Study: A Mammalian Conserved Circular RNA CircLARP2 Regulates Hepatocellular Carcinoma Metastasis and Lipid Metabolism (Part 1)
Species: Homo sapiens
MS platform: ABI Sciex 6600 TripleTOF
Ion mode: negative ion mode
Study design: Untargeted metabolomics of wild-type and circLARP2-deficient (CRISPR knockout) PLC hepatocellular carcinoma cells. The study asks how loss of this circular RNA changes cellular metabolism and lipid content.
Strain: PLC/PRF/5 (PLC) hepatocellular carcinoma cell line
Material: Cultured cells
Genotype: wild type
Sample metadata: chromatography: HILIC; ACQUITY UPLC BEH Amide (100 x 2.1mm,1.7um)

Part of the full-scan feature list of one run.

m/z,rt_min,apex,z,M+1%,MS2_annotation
587.032,7.55,1.3e4,1,41,
563.273,7.55,1.1e4,1,39,
565.045,7.56,3.8e6,1,14,C15H23N2O17P2-
402.994,7.56,6.2e5,-,-,
969.051,7.56,1.0e4,-,-,
482.958,7.57,7.0e4,1,15,
604.059,7.60,5.3e4,1,24,C17H24N3O17P2-
210.029,7.60,1.4e4,-,-,
303.083,7.64,2.6e4,1,13,C11H15N2O8-
285.072,7.64,1.3e4,-,-,C11H13N2O7-
323.027,7.68,7.3e4,1,8,
624.085,7.68,3.8e4,1,18,
271.056,7.68,3.5e4,1,9,C10H11N2O7-
289.069,7.68,1.5e4,-,-,
647.108,7.68,1.1e4,-,-,
503.126,7.69,1.3e4,1,19,
463.166,7.69,1.1e4,-,-,C17H27N4O11-
300.047,7.71,3.3e5,1,5,
601.104,7.71,9.3e4,1,14,C16H31N2O18P2-
588.073,7.71,2.8e4,1,18,
446.106,7.71,1.8e4,-,-,C14H25NO13P-
378.025,7.71,1.7e4,-,-,
354.059,7.74,2.2e4,1,13,
560.078,7.78,2.1e4,1,16,
259.022,7.79,4.4e4,1,6,
449.151,7.79,3.4e4,1,17,C16H25N4O11-
468.032,7.82,2.5e4,1,14,
425.079,7.82,2.5e4,-,-,
78.959,7.83,1.8e5,-,-,
468.027,7.83,2.3e4,1,15,
275.088,7.83,1.8e4,1,13,C10H15N2O7-
166.975,7.84,8.0e4,1,3,
621.037,7.84,1.7e4,1,20,
334.956,7.84,1.3e4,1,7,
148.964,7.84,9.9e3,1,3,
563.034,7.84,9.7e3,1,20,
426.022,7.85,1.6e5,-,-,
261.072,7.86,4.0e4,1,9,
290.966,7.88,1.8e5,1,4,
482.100,7.88,1.2e5,1,16,
261.074,7.88,2.4e4,1,15,
582.942,7.88,1.7e4,1,11,
458.950,7.88,1.6e4,1,10,
184.985,7.89,1.4e4,-,-,
229.046,7.89,1.3e4,-,-,
332.109,7.89,9.7e3,-,-,
389.039,7.90,1.5e4,1,10,
620.053,7.91,1.4e4,1,17,
577.013,7.92,2.5e4,1,18,C15H19N2O18P2-
533.023,7.92,1.3e4,1,27,C14H19N2O16P2-
480.973,7.93,1.2e4,1,23,
402.993,7.96,1.3e6,1,8,
389.044,7.97,9.4e3,-,-,
300.043,7.98,1.6e4,-,-,
384.981,8.00,9.1e3,-,-,
259.021,8.01,3.2e4,-,-,
579.025,8.03,3.8e6,1,13,
577.203,8.04,1.0e4,-,-,
320.060,8.06,5.4e4,1,16,C11H14NO10-
328.046,8.06,2.6e4,-,-,
387.116,8.06,1.5e4,-,-,C12H24N2O10P-
303.050,8.06,9.8e3,-,-,
240.051,8.07,3.0e4,-,-,C10H10NO6-
505.992,8.07,1.7e4,-,-,
302.053,8.08,6.9e4,-,-,
402.008,8.08,2.1e4,-,-,
652.100,8.08,1.9e4,-,-,
194.946,8.11,2.1e4,-,-,
78.959,8.12,3.1e5,-,-,
96.969,8.12,7.2e4,-,-,
176.936,8.12,4.4e4,-,-,
390.112,8.12,2.3e4,1,18,
62.964,8.12,9.4e3,-,-,
184.985,8.12,9.1e3,1,6,
236.903,8.12,9.1e3,-,-,
482.958,8.13,4.6e5,1,7,
577.008,8.13,1.7e4,1,20,
376.097,8.15,9.7e3,1,17,C13H18N3O10-
300.046,8.16,1.5e4,-,-,
620.019,8.16,9.4e3,1,24,
686.039,8.18,1.5e4,1,19,
611.143,8.19,1.8e5,1,20,
606.073,8.19,1.8e5,-,-,
554.121,8.19,4.8e4,1,21,
425.079,8.20,1.2e5,-,-,
482.100,8.20,9.5e3,1,11,
350.102,8.22,1.2e4,-,-,C12H20N3O7S-
427.075,8.22,1.0e4,-,-,
368.058,8.22,9.1e3,-,-,
191.019,8.27,3.7e5,1,5,Citric acid; C6H8O7 [M-H]-
280.035,8.27,2.3e4,1,7,
168.043,8.29,1.5e5,1,4,
242.079,8.29,6.0e4,1,7,C7H17NO6P-
111.008,8.29,3.9e4,-,-,
173.009,8.29,1.3e4,1,8,
182.058,8.31,1.1e4,-,-,
606.072,8.53,4.8e4,-,-,
294.993,8.76,9.6e3,1,15,
60.993,9.36,1.7e4,-,-,
76.970,10.37,2.5e4,-,-,
